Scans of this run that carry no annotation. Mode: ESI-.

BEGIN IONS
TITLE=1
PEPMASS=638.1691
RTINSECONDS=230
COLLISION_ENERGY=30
106.9830 28
136.9908 100
304.0426 24
304.0560 8
END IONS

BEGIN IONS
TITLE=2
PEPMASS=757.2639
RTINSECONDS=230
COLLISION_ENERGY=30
136.9900 9
182.0472 10
226.0788 100
256.0743 52
256.0898 61
530.9586 9
647.2965 15
647.3175 39
647.3394 29
END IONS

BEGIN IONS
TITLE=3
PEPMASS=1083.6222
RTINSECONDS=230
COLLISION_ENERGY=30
769.3547 2
795.3713 5
1023.5972 100
END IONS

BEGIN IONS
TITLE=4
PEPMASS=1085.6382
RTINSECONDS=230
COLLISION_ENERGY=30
769.3816 3
796.3749 1
1025.6252 100
END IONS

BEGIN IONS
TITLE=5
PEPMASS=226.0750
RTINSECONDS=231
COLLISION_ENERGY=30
59.0146 100
79.9575 37
106.9811 2
152.0385 98
END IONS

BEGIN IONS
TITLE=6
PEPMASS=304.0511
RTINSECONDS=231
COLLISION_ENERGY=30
59.0160 13
61.9856 4
78.9849 21
80.9645 4
101.0601 5
106.9787 13
136.9918 100
142.0097 4
182.0472 2
END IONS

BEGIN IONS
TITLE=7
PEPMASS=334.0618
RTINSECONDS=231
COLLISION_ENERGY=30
78.9858 35
136.9943 100
END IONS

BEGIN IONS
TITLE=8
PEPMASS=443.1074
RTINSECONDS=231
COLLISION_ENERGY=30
138.0524 100
168.0727 37
182.0453 96
217.0125 63
END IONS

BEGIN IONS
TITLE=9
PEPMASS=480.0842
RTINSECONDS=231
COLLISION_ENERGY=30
136.9946 100
180.0721 51
END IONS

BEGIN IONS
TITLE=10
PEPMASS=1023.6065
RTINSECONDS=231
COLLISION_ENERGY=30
541.1728 7
769.3790 20
787.3655 10
813.4023 4
813.4350 8
1023.6074 100
END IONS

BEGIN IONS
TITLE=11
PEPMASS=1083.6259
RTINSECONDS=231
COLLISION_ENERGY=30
769.3858 2
784.8318 1
795.3911 6
795.4180 2
1023.6109 100
END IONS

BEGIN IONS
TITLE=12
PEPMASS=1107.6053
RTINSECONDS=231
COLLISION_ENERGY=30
1023.6072 14
1047.5983 100
1047.6329 30
END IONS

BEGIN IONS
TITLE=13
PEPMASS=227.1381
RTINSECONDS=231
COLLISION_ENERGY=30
59.0163 100
60.0185 20
79.9586 50
80.9526 3
106.9779 15
152.0376 61
153.0435 49
END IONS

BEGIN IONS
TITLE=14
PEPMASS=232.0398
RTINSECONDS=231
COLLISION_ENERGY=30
73.0109 47
79.9567 50
182.0401 100
END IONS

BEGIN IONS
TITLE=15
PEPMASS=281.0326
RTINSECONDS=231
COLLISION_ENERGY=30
80.9653 58
118.9823 100
120.9815 12
125.0231 12
END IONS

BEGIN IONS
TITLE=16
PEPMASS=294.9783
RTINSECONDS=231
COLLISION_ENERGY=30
59.0141 33
78.9839 57
136.9884 100
END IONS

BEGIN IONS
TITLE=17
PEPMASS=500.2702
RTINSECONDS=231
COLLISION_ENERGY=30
130.0890 11
500.2643 100
END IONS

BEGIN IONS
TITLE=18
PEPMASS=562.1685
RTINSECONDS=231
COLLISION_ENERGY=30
166.0559 100
184.0693 75
228.0500 17
274.0346 55
435.2422 23
466.9145 48
END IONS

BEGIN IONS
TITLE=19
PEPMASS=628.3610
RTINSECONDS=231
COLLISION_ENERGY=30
300.1623 3
598.3457 11
610.3397 6
610.3749 2
626.3474 1
628.3696 100
END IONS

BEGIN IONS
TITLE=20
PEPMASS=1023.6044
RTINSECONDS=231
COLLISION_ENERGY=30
541.1640 1
643.2839 5
643.3105 5
769.3868 7
787.3885 5
795.3822 5
795.4191 1
813.4256 6
1023.6102 100
END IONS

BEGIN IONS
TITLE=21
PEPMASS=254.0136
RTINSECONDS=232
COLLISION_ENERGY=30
61.9897 100
END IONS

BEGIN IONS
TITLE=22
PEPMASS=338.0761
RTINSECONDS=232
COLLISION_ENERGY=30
59.0174 15
80.9658 83
136.9883 100
141.0178 15
162.9577 60
182.0520 17
248.9833 61
END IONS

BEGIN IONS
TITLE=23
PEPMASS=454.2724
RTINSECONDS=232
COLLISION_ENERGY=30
350.2515 100
412.2690 20
END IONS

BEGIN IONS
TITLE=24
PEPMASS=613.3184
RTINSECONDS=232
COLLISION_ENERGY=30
569.2818 21
613.3203 100
END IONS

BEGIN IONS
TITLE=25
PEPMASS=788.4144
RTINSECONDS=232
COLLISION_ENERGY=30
788.4160 100
END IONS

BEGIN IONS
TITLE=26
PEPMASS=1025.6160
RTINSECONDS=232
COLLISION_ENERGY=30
541.1799 6
542.1844 2
559.1676 2
769.3756 10
787.3914 2
797.4348 1
815.4109 2
1025.6227 100
END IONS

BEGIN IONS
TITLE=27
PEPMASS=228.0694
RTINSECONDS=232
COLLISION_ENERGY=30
59.0135 23
60.9948 8
79.9592 100
81.9537 8
106.9814 54
152.0385 5
154.0387 81
166.0535 22
END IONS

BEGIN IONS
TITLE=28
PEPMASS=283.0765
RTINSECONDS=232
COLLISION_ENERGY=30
59.0142 21
61.9887 100
157.0384 6
201.0192 2
201.0295 1
END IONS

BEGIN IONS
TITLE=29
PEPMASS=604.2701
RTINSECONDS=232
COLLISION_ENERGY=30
544.2532 41
544.2670 14
599.2935 43
599.3186 100
599.3461 43
END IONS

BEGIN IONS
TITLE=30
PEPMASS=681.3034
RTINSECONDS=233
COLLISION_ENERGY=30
355.0211 100
415.0546 17
599.3100 75
599.3323 60
599.3564 30
621.2706 51
681.3123 96
END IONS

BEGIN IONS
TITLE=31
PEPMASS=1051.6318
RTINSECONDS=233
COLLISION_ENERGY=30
152.0480 100
END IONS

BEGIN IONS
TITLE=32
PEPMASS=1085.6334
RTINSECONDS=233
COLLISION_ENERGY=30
769.3569 1
797.4131 7
815.4290 1
1024.6216 4
1025.6262 100
1025.7209 2
END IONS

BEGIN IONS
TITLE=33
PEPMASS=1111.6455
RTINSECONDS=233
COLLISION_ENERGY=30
136.9909 7
815.4590 7
1051.6055 49
1051.6436 100
END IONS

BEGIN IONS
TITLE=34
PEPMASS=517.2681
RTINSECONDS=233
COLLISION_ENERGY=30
61.9886 15
201.0195 19
217.0024 100
374.9937 85
421.2655 42
498.9950 30
END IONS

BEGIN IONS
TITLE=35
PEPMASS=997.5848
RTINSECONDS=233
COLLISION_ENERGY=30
136.9925 7
541.1720 28
769.3860 44
997.5751 100
END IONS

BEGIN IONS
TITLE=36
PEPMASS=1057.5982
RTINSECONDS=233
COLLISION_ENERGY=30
136.9851 3
136.9962 1
997.5505 4
997.5959 100
END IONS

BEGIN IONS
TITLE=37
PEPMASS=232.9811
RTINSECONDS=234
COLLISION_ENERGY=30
59.0146 78
153.0490 31
172.9589 100
END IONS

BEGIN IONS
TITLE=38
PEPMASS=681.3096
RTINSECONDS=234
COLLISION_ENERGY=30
61.9877 2
355.0238 8
565.2565 13
599.3151 100
621.2733 35
621.3057 7
681.3142 12
END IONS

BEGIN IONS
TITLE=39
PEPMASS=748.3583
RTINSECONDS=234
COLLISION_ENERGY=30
61.9872 16
61.9940 16
674.3270 66
685.3511 100
685.3750 13
688.2601 27
748.3557 70
END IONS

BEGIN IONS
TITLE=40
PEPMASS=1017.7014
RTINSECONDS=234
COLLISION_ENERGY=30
106.9838 3
136.9950 1
152.0342 1
1017.7135 100
END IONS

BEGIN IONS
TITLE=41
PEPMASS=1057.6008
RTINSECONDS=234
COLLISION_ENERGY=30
106.9823 3
787.4031 5
997.5350 13
997.6006 100
997.6588 2
END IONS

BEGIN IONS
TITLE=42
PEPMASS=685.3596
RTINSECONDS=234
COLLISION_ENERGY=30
597.2978 82
597.3243 100
END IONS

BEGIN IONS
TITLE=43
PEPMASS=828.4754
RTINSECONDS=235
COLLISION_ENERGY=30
136.9884 2
642.3152 3
768.2014 2
828.4750 100
END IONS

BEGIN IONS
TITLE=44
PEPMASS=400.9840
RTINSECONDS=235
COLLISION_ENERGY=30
59.0129 18
61.9887 12
256.2096 49
300.9855 100
383.0134 15
END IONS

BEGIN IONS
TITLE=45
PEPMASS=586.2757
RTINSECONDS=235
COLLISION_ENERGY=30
152.9982 100
171.0053 59
499.2272 90
END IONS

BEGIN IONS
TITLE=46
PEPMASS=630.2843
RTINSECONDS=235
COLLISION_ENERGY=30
570.2452 53
570.2737 89
597.2966 100
END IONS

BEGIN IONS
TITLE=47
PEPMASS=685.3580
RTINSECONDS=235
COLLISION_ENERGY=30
667.3173 100
END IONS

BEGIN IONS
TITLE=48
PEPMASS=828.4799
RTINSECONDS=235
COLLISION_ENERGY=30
61.9887 1
798.4711 2
828.4836 100
END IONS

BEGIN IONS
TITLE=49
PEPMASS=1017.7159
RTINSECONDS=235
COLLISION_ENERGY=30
1017.6777 71
1017.7106 100
1017.7601 33
END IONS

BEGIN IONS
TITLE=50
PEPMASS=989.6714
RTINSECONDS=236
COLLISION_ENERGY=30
971.6500 1
989.6749 100
END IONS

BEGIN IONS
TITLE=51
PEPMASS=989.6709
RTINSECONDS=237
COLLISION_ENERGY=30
971.6544 2
989.6735 100
END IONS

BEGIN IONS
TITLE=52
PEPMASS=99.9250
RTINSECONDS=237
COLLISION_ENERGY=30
41.9985 100
END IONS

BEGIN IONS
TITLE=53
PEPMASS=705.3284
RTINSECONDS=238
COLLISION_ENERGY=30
171.0651 9
289.1842 19
307.1904 78
397.1397 4
415.1423 100
END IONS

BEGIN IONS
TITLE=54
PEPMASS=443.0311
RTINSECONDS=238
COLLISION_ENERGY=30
59.0128 27
61.9893 7
159.0173 78
201.0226 38
202.9851 38
203.0231 38
216.9926 45
217.0056 84
256.9864 71
272.9121 44
301.0153 77
301.0856 61
342.9990 16
356.9694 33
356.9787 100
END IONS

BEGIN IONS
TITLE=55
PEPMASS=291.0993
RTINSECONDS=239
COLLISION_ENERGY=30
59.0157 25
109.0405 55
112.0410 17
127.0501 100
132.9795 19
212.9353 35
230.9412 12
230.9626 37
254.9426 45
254.9571 64
272.9607 80
END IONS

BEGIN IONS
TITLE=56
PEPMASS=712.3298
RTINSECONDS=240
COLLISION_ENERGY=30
668.3043 2
712.3213 100
END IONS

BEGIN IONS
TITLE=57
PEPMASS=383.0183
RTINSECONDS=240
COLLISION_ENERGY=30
59.0146 23
115.0292 14
159.0156 97
256.9155 14
256.9380 14
256.9807 55
294.8843 29
301.0237 100
END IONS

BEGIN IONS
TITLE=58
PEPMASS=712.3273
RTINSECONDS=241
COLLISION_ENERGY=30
217.0023 1
668.2972 2
668.3215 2
712.3271 100
END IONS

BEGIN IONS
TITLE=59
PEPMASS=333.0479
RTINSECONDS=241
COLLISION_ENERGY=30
59.0140 5
96.9622 3
113.0191 8
131.0018 10
174.9903 24
216.9991 15
241.0020 17
248.9108 3
254.9513 13
272.9621 3
272.9795 2
296.9689 5
333.0472 100
END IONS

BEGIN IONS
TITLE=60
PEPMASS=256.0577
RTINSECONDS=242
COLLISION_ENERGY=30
61.9866 100
END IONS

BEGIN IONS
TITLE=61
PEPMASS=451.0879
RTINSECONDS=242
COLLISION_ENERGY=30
59.0157 3
99.0055 7
145.0151 100
359.0473 39
419.0555 33
451.0851 29
END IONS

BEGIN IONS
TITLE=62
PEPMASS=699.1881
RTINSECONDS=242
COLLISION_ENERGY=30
491.1566 13
492.1746 100
492.2037 4
519.1595 64
535.1606 32
551.1711 42
551.1935 16
551.2159 14
563.1405 14
563.1705 5
579.1530 53
580.1574 99
END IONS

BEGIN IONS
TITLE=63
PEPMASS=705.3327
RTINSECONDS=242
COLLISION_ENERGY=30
289.1831 10
307.1884 48
415.1489 100
END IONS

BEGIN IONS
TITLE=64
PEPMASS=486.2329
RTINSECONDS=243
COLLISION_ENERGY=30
96.9591 4
264.3098 3
265.1439 100
END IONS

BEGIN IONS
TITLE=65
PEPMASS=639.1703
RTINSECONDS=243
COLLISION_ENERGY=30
491.1677 10
492.1744 100
492.1942 49
493.1897 15
523.1998 21
535.1598 11
551.1865 87
579.1558 42
END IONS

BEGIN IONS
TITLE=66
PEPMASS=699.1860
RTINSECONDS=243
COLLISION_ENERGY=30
491.1490 5
492.1640 29
492.1944 24
492.2210 7
493.1913 20
519.1610 12
519.1714 10
523.1934 13
535.1543 14
551.1648 20
551.1835 9
551.2040 11
563.1507 16
579.1271 20
579.1528 39
580.1322 5
580.1541 100
581.1754 14
END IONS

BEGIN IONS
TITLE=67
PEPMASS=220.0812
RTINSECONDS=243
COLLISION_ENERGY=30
59.0135 100
END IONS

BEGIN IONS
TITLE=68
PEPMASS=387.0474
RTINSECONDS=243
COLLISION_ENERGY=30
59.0131 100
61.9902 74
137.9848 8
222.9989 32
END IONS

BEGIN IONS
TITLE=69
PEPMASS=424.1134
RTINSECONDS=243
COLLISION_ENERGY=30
275.1001 100
309.0879 40
361.8666 44
END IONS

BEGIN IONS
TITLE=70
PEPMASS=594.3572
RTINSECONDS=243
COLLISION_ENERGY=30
182.0809 1
283.1759 1
310.1787 2
313.1896 2
314.2239 1
336.2393 1
353.1764 3
354.2335 2
369.2244 3
369.2498 3
384.2113 1
411.2715 16
426.2542 2
426.2716 13
440.2783 2
550.3602 5
576.3528 3
594.3577 100
END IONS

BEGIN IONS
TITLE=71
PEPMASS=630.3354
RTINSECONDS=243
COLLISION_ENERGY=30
61.9888 1
411.2648 10
426.2709 14
594.3528 100
594.3726 49
END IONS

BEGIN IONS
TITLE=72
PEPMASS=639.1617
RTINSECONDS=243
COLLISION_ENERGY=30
492.1665 64
492.1824 86
493.1788 28
519.1840 34
523.1966 23
551.2021 100
579.1322 24
580.1525 12
580.1746 18
594.7878 24
END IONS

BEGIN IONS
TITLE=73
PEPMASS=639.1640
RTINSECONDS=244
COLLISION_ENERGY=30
491.1613 38
492.1638 28
492.1865 100
519.1526 24
519.1709 7
523.1820 16
535.1564 13
551.1777 17
551.2012 7
580.1557 7
END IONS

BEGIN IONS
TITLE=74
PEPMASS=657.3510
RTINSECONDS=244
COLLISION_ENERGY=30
61.9882 100
594.3273 4
594.3563 53
594.3882 16
657.3573 8
END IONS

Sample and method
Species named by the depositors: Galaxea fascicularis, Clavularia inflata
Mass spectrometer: ABI Sciex 6600 TripleTOF
Method: HILIC, negative mode
Treatment: control (27 °C)
Time: 72 h
Material: whole coral holobiont
Run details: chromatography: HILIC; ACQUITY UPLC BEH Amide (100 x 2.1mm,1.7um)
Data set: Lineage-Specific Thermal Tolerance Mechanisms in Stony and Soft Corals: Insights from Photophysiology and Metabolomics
